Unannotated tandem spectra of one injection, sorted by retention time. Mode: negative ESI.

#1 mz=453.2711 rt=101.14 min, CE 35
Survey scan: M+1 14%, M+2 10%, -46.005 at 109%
idx	mz	Height
1	435.3375	5
2	414.8703	1
3	407.3179	100
4	391.4262	1
5	373.3744	1
6	200.9245	2

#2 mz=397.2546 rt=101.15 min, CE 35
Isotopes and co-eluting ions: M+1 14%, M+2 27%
idx	mz	Height
1	391.1195	1
2	382.1647	2
3	380.0367	2
4	379.3128	31
5	377.3677	3
6	361.3236	6
7	353.0166	23
8	343.9397	3
9	343.2928	100
10	339.3025	5
11	337.2632	2
12	328.2370	2
13	325.3898	73
14	323.9744	2
15	321.2824	4
16	311.2225	5
17	305.2988	1
18	287.2826	3
19	271.2303	1
20	249.0852	1
21	237.2648	2
22	229.1411	1
23	215.1355	2
24	169.0899	1

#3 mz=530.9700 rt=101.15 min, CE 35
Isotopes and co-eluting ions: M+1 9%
idx	mz	Height
1	516.1584	3
2	515.1826	9
3	513.4092	20
4	512.5057	5
5	496.1065	18
6	494.3256	12
7	493.4122	3
8	487.4592	7
9	486.3537	3
10	483.5052	4
11	481.4576	17
12	480.3455	100
13	479.3989	3
14	477.2582	5
15	473.4105	4
16	469.4954	4
17	468.4088	4
18	463.3395	5
19	462.3834	13
20	381.1108	22
21	334.2880	6
22	333.3522	21
23	331.0596	48
24	305.3632	35
25	281.0059	43
26	269.0681	24
27	218.9873	3
28	168.9760	9

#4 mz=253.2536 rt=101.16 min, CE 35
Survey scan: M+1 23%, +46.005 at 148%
idx	mz	Height
1	249.1044	1
2	237.2841	100
3	235.2321	21
4	225.2020	51
5	211.2703	5
6	209.1590	9
7	179.0966	2
8	153.0509	1

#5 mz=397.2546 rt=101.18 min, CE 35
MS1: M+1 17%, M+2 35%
idx	mz	Height
1	390.9489	2
2	382.0974	2
3	379.4115	16
4	377.7346	2
5	367.3675	3
6	366.3300	1
7	361.3106	10
8	359.2443	2
9	355.2799	2
10	353.4017	19
11	350.2730	2
12	343.2949	100
13	339.3774	14
14	337.3449	6
15	335.4152	7
16	333.1662	2
17	329.6600	2
18	328.2668	2
19	325.2852	61
20	317.2808	5
21	309.9180	1
22	309.0482	3
23	281.3105	3
24	275.2825	2
25	271.1498	2
26	241.1152	3
27	225.1527	1
28	204.9412	2

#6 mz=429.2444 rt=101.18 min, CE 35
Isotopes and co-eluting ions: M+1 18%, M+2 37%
idx	mz	Height
1	415.3224	8
2	414.4904	9
3	413.4540	15
4	412.7510	6
5	411.3758	61
6	410.3002	15
7	401.1657	7
8	395.4088	4
9	393.3017	15
10	385.3094	16
11	365.2532	6
12	364.4314	26
13	357.1935	15
14	349.3765	8
15	343.3438	10
16	341.3634	69
17	339.4225	100
18	337.3038	7
19	327.2726	5
20	325.2781	30
21	321.2640	35
22	320.2889	53
23	292.9793	6
24	281.2952	6
25	277.2295	4
26	178.8822	6
27	175.8857	12
28	159.9966	4

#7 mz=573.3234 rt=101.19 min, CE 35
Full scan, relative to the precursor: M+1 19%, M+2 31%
idx	mz	Height
1	555.4358	4
2	536.8244	1
3	519.4412	100

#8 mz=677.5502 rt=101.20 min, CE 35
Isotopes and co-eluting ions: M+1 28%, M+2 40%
idx	mz	Height
1	660.8130	5
2	659.4626	26
3	649.6671	3
4	641.6860	12
5	641.0580	14
6	633.7213	4
7	632.8011	8
8	631.2717	12
9	629.2945	2
10	623.3206	11
11	619.4026	100
12	615.8185	9
13	614.2612	4
14	613.0705	29
15	605.6027	5
16	597.5795	7
17	593.1413	5
18	591.9549	5
19	582.3297	2
20	569.6303	2
21	549.3184	6
22	537.3021	5
23	525.3999	5
24	503.7562	3
25	453.3760	3
26	438.8120	3
27	421.4916	2
28	267.2393	3

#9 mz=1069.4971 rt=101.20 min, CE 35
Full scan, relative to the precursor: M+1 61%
idx	mz	Height
1	1051.4301	2
2	1022.8789	1
3	1001.0562	2
4	875.4574	100
5	874.5605	8
6	779.3110	1
7	713.4961	2
8	682.0431	1
9	681.3730	60

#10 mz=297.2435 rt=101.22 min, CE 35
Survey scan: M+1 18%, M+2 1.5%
idx	mz	Height
1	284.0036	2
2	283.0354	9
3	281.3060	51
4	280.2879	23
5	279.2725	4
6	263.1934	8
7	255.2761	35
8	254.2354	68
9	253.2313	50
10	252.2401	100
11	241.2549	1
12	237.2142	2
13	227.1301	1
14	205.1137	2
15	186.0943	2
16	184.9774	1
17	177.1192	1
18	86.8818	1

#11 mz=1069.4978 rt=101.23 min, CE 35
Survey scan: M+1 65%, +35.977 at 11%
idx	mz	Height
1	1008.2872	1
2	875.4065	100
3	873.8043	2
4	751.0813	1
5	713.5957	5
6	709.2866	2
7	681.3372	99
8	645.5052	1
9	371.2214	1

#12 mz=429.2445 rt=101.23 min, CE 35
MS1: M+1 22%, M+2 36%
idx	mz	Height
1	415.2505	5
2	414.2604	4
3	413.1199	11
4	411.3337	37
5	410.3847	21
6	399.4325	5
7	396.4162	7
8	393.1136	12
9	387.1847	7
10	385.3968	25
11	384.2673	11
12	383.2542	6
13	375.0177	7
14	370.2225	8
15	365.0429	9
16	364.3757	31
17	357.2948	17
18	355.3143	7
19	351.1738	4
20	341.2848	70
21	339.3418	100
22	337.0471	9
23	320.3411	64
24	299.2433	8
25	269.1967	6
26	263.2545	4
27	178.9938	7
28	145.0586	4

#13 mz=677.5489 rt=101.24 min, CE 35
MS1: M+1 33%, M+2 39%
idx	mz	Height
1	660.7211	4
2	659.6452	12
3	658.8803	4
4	645.2503	3
5	643.6695	2
6	641.4319	17
7	632.6639	2
8	631.1868	7
9	623.3168	3
10	619.3815	100
11	615.9847	4
12	612.9380	14
13	606.0789	3
14	605.4138	6
15	593.0882	15
16	575.8344	2
17	559.5860	6
18	546.2267	3
19	524.8102	2
20	459.2734	5
21	411.4502	2
22	407.1792	3
23	406.4755	2
24	404.9500	3
25	393.4128	3
26	386.1541	2
27	357.3846	3
28	277.3315	2

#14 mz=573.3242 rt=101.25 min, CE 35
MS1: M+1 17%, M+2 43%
idx	mz	Height
1	555.5182	2
2	537.3606	1
3	529.2680	1
4	519.4057	100

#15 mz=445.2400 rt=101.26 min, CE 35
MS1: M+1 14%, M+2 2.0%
idx	mz	Height
1	431.2409	23
2	429.8432	16
3	427.6505	36
4	426.9852	100
5	418.3224	25
6	409.2425	76
7	408.2115	19
8	407.4873	60
9	390.3737	15
10	389.3582	58
11	388.4456	61
12	387.2182	15
13	381.0768	38
14	373.2099	22
15	357.4052	19
16	355.2872	44
17	353.4013	38
18	343.4135	23
19	336.9316	88
20	335.3060	27
21	319.2943	14
22	259.1579	22
23	235.2315	17
24	225.9493	14
25	209.1315	18
26	197.2369	15
27	183.2066	18
28	143.1699	14

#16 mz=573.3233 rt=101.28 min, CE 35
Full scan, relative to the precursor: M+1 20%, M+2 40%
idx	mz	Height
1	555.5992	1
2	536.7403	1
3	528.5231	1
4	527.4529	2
5	519.5141	100

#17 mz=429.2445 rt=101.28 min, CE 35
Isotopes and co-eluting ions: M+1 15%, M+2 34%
idx	mz	Height
1	414.6868	8
2	412.8145	3
3	410.7057	23
4	400.0725	3
5	397.1265	3
6	395.2105	4
7	393.2741	22
8	387.3516	6
9	386.4239	3
10	385.4379	13
11	371.2167	3
12	364.3641	26
13	357.3518	12
14	355.3508	11
15	341.3433	100
16	339.3261	89
17	327.4062	3
18	325.3698	5
19	323.2796	4
20	321.3470	21
21	320.3287	55
22	283.2555	5
23	255.2429	4
24	243.1889	4
25	207.0376	4
26	179.1053	7
27	175.9283	3
28	165.1960	3

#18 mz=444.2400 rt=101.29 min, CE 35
idx	mz	Height
1	430.3940	4
2	427.3441	7
3	426.3609	15
4	425.3579	23
5	417.3790	5
6	415.3623	9
7	408.3355	20
8	407.4893	23
9	400.2793	14
10	399.4795	34
11	390.4017	14
12	389.3369	25
13	388.4355	23
14	387.4112	100
15	371.4184	6
16	370.3311	10
17	367.3634	9
18	357.0940	6
19	354.3831	15
20	353.3944	16
21	352.7054	5
22	346.7923	6
23	337.2621	6
24	336.2095	13
25	335.1878	4
26	259.3094	10
27	180.1552	5
28	179.0463	6

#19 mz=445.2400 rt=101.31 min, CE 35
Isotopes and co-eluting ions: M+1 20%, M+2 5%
idx	mz	Height
1	427.4461	97
2	426.7563	84
3	409.3729	52
4	408.4155	54
5	407.3283	100
6	401.3263	90
7	400.4137	17
8	390.3303	23
9	389.3535	92
10	387.0877	26
11	385.7050	15
12	383.4630	61
13	377.2099	15
14	373.3528	20
15	361.3585	24
16	356.9234	17
17	355.3965	59
18	353.4160	74
19	352.7070	21
20	351.3962	25
21	339.1103	33
22	337.3196	15
23	309.1927	37
24	304.2687	29
25	272.3312	13
26	249.1457	27
27	214.2184	19
28	131.9477	15

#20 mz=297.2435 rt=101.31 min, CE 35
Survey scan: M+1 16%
idx	mz	Height
1	284.2069	3
2	283.0471	25
3	281.2572	91
4	280.3185	39
5	272.2070	1
6	267.2338	1
7	262.7037	2
8	257.2395	5
9	252.1996	100
10	251.1944	16
11	239.2660	6
12	237.2419	8
13	229.1358	2
14	227.0033	2
15	226.0374	2
16	225.1821	4
17	219.1652	2
18	214.9854	2
19	205.0909	5
20	185.0571	6
21	184.0116	2
22	179.0475	1
23	158.0468	1
24	138.8893	1
25	86.8716	2

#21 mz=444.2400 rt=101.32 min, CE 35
idx	mz	Height
1	429.1512	20
2	426.3471	57
3	425.4640	36
4	424.3255	7
5	408.3238	14
6	407.3526	33
7	401.2420	8
8	398.8904	7
9	398.2677	8
10	391.4335	7
11	390.4257	24
12	388.4591	43
13	387.3568	100
14	371.3767	14
15	355.3305	11
16	354.3723	11
17	339.3274	6
18	336.2908	17
19	335.3593	6
20	318.2687	5
21	315.3326	8
22	311.3712	9
23	301.2045	9
24	260.1831	13
25	225.2092	14
26	188.7890	6
27	178.7952	14
28	128.8349	8

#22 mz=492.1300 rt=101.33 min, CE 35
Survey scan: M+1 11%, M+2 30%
idx	mz	Height
1	475.4201	7
2	474.3683	3
3	473.3706	7
4	457.2115	2
5	456.2307	100
6	455.3664	21
7	454.2337	50
8	448.4775	2
9	447.3273	5
10	445.4650	1
11	429.5244	1
12	423.3908	1
13	417.4221	1
14	381.3413	8
15	345.1072	1
16	293.1949	1

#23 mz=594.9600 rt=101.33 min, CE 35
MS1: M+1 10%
idx	mz	Height
1	579.5407	1
2	578.4908	2
3	577.3613	3
4	559.3260	1
5	550.9411	2
6	549.7725	2
7	541.1599	3
8	540.4436	2
9	538.0294	2
10	534.1635	1
11	531.0349	100

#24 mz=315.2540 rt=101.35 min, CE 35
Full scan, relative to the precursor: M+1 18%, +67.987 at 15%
idx	mz	Height
1	297.3044	74
2	281.3179	3
3	271.1802	3
4	253.2639	100

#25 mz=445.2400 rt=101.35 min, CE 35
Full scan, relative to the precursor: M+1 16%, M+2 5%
idx	mz	Height
1	427.2068	70
2	426.2291	17
3	417.9755	13
4	417.3235	28
5	409.4260	42
6	408.2658	7
7	407.2890	43
8	401.3954	100
9	400.4901	17
10	399.3487	11
11	391.2579	15
12	389.4131	12
13	388.3861	18
14	387.2232	14
15	383.0415	11
16	377.2707	15
17	373.0207	9
18	356.6871	7
19	355.4193	12
20	353.1489	36
21	338.8747	13
22	337.2418	19
23	336.2037	7
24	327.2794	7
25	309.3675	13
26	298.2834	11
27	277.1057	21
28	254.2192	10

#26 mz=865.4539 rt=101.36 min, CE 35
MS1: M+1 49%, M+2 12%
idx	mz	Height
1	671.4000	100
2	547.5507	2

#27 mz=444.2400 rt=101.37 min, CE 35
idx	mz	Height
1	442.0363	12
2	430.3471	14
3	427.3795	18
4	426.2717	27
5	425.3723	69
6	408.2990	27
7	407.2550	41
8	402.1422	11
9	401.3376	10
10	400.2928	13
11	399.3940	44
12	390.2545	11
13	389.4651	39
14	388.4330	50
15	387.3990	100
16	382.7217	15
17	381.3246	8
18	371.2195	22
19	370.4562	9
20	360.3651	12
21	354.3132	10
22	285.2628	15
23	281.3221	11
24	271.2205	14
25	255.0804	9
26	180.0818	11
27	151.0359	14
28	129.9241	11

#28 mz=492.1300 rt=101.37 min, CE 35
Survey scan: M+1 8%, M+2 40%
idx	mz	Height
1	476.4155	3
2	475.4106	9
3	474.3588	4
4	473.3703	13
5	457.3396	1
6	456.2767	100
7	455.3630	30
8	454.1815	46
9	449.3813	2
10	448.3320	3
11	447.4035	4
12	445.0006	1
13	437.0288	1
14	433.7198	2
15	421.2836	1
16	419.3255	1
17	405.3750	1
18	391.2763	1
19	382.4019	2
20	381.4231	7
21	380.6899	1
22	365.1324	1
23	361.7328	1
24	358.3852	2
25	357.4122	1
26	283.3287	2
27	202.8517	1

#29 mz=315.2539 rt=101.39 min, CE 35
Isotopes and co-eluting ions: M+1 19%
idx	mz	Height
1	297.2676	100
2	281.3191	4
3	271.2805	3
4	269.1669	2
5	255.2915	1
6	241.0968	1

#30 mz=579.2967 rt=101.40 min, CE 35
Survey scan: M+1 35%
idx	mz	Height
1	563.3561	2
2	562.4208	2
3	561.4636	10
4	560.3423	2
5	543.0034	1
6	536.3547	1
7	535.3751	5
8	517.4973	2
9	469.3831	1
10	425.4020	1
11	357.2425	77
12	356.2520	8
13	355.1952	100
14	325.1181	1
15	247.1343	4
16	245.1906	2
17	233.2161	1

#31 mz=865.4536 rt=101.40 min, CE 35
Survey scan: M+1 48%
idx	mz	Height
1	671.4211	100
2	547.3580	2
3	509.2978	1

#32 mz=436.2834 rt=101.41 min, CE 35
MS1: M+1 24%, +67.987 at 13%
idx	mz	Height
1	418.3997	17
2	417.3845	48
3	400.4685	1
4	393.4449	4
5	392.7651	2
6	388.3952	3
7	367.4288	2
8	355.6840	1
9	352.1164	2
10	239.2032	11
11	196.0150	100
12	152.9529	5
13	139.9729	3

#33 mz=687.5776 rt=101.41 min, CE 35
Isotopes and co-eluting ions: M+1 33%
idx	mz	Height
1	669.4947	3
2	643.1163	1
3	641.7974	100
4	641.1740	8
5	619.4223	18
6	437.9434	1
7	417.2656	1

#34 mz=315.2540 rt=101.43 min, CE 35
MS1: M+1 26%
idx	mz	Height
1	299.0635	2
2	297.2905	78
3	296.2192	1
4	271.3149	5
5	255.2078	2
6	253.2586	100

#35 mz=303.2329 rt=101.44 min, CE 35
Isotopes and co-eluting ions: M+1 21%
idx	mz	Height
1	287.1881	1
2	285.2096	30
3	267.2380	3
4	259.2608	100
5	241.1082	1

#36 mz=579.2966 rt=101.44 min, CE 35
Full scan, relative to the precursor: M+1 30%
idx	mz	Height
1	564.4725	2
2	563.4958	2
3	562.3920	2
4	561.4821	7
5	536.3646	1
6	535.4105	5
7	469.4503	1
8	357.2540	76
9	356.2361	8
10	355.2060	100
11	325.0945	2
12	247.1351	3
13	245.2125	3

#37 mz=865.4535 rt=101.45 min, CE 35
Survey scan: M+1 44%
idx	mz	Height
1	671.3948	100
2	547.2628	2

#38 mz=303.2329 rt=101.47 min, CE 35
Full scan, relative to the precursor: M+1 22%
idx	mz	Height
1	285.2795	24
2	267.2285	2
3	259.2477	100

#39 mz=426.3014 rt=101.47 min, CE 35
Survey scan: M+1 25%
idx	mz	Height
1	408.3192	4
2	407.4400	6
3	382.4056	19
4	381.2338	4
5	358.3475	1
6	290.3342	11
7	163.9895	100
8	146.9153	23

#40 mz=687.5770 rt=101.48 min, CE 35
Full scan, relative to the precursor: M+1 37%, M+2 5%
idx	mz	Height
1	669.5109	3
2	655.4564	1
3	641.6958	100
4	619.3818	11
5	405.3650	1

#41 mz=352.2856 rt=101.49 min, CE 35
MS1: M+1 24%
idx	mz	Height
1	337.1921	20
2	336.3746	7
3	335.2434	39
4	334.2091	73
5	333.3225	54
6	325.3305	11
7	324.3839	10
8	315.9530	39
9	314.9426	7
10	314.0446	10
11	309.1973	18
12	308.3100	100
13	307.3510	12
14	306.3623	11
15	291.2658	9
16	284.1995	9
17	279.2610	5
18	277.7303	13
19	259.2959	16
20	257.2005	7
21	197.0665	4
22	184.0495	13
23	183.1807	14
24	181.0283	8
25	171.2134	7
26	170.0481	4
27	153.0773	11
28	143.1006	7

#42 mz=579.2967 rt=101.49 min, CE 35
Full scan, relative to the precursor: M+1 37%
idx	mz	Height
1	564.3427	1
2	563.2215	2
3	562.3762	3
4	561.4733	13
5	560.5071	2
6	543.2285	3
7	536.3771	2
8	535.3841	4
9	534.6586	2
10	533.4466	1
11	517.6842	2
12	507.6050	1
13	469.2528	1
14	357.2309	68
15	356.3947	11
16	355.2322	100
17	353.2301	1
18	325.1096	2
19	247.1073	2
20	245.2224	5

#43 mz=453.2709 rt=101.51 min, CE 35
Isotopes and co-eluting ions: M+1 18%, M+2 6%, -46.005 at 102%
idx	mz	Height
1	435.2409	5
2	407.3385	100

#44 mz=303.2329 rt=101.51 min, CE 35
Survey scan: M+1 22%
idx	mz	Height
1	285.2361	27
2	267.3016	2
3	259.3167	100
4	205.2475	15
5	177.1866	1

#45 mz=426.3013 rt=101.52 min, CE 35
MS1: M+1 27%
idx	mz	Height
1	408.3700	2
2	407.3789	6
3	381.6573	4
4	290.3494	10
5	278.2964	4
6	163.9964	100
7	146.9789	20

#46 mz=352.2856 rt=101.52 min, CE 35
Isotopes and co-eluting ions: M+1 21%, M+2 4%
idx	mz	Height
1	337.3774	9
2	335.2276	82
3	334.2719	100
4	333.3302	36
5	317.0516	5
6	316.2849	16
7	315.0454	7
8	313.9443	6
9	309.9715	8
10	309.1904	17
11	308.2318	81
12	305.2123	11
13	277.2993	7
14	275.0383	10
15	263.3032	6
16	258.1396	6
17	257.3051	6
18	254.1720	4
19	251.9174	5
20	239.0830	4
21	238.2777	4
22	183.9241	7
23	182.7903	13
24	171.0965	4
25	169.9115	4
26	137.1681	7
27	130.8224	9
28	122.8751	4

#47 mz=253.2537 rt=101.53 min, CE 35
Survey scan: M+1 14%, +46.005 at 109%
idx	mz	Height
1	238.1770	3
2	237.2049	100
3	235.2467	12
4	225.2655	56
5	211.1795	3
6	209.0969	4
7	196.0947	2
8	193.1992	1

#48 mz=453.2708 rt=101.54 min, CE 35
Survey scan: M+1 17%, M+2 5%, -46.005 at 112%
idx	mz	Height
1	435.1572	5
2	407.3372	100

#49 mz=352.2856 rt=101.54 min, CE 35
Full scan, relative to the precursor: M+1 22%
idx	mz	Height
1	337.3606	11
2	335.4116	84
3	334.3994	33
4	333.3997	32
5	317.2376	21
6	316.1414	10
7	309.2884	16
8	308.3694	100
9	307.3349	19
10	306.2496	19
11	297.3522	8
12	287.1858	4
13	277.2561	28
14	276.0394	8
15	270.2571	4
16	267.1460	3
17	264.2014	5
18	253.1403	8
19	213.1498	14
20	183.8475	24
21	183.0989	6
22	169.8422	9
23	169.1025	5
24	139.1369	4

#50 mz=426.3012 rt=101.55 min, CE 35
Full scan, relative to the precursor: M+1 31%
idx	mz	Height
1	408.3655	2
2	407.3878	4
3	382.4546	17
4	381.4286	2
5	379.3575	1
6	365.3340	1
7	363.4304	1
8	358.2082	2
9	290.3049	12
10	278.3120	5
11	163.9776	100
12	147.0201	26

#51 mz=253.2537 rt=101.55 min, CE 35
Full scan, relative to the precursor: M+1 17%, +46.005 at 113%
idx	mz	Height
1	237.2839	100
2	235.1991	12
3	210.9915	1

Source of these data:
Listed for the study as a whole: food metagenome, blank sample
Instrument: LTQ-FT (Thermo Fisher Scientific)
Sample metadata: organism: food metagenome; food: Pork sausage Vienna
Study: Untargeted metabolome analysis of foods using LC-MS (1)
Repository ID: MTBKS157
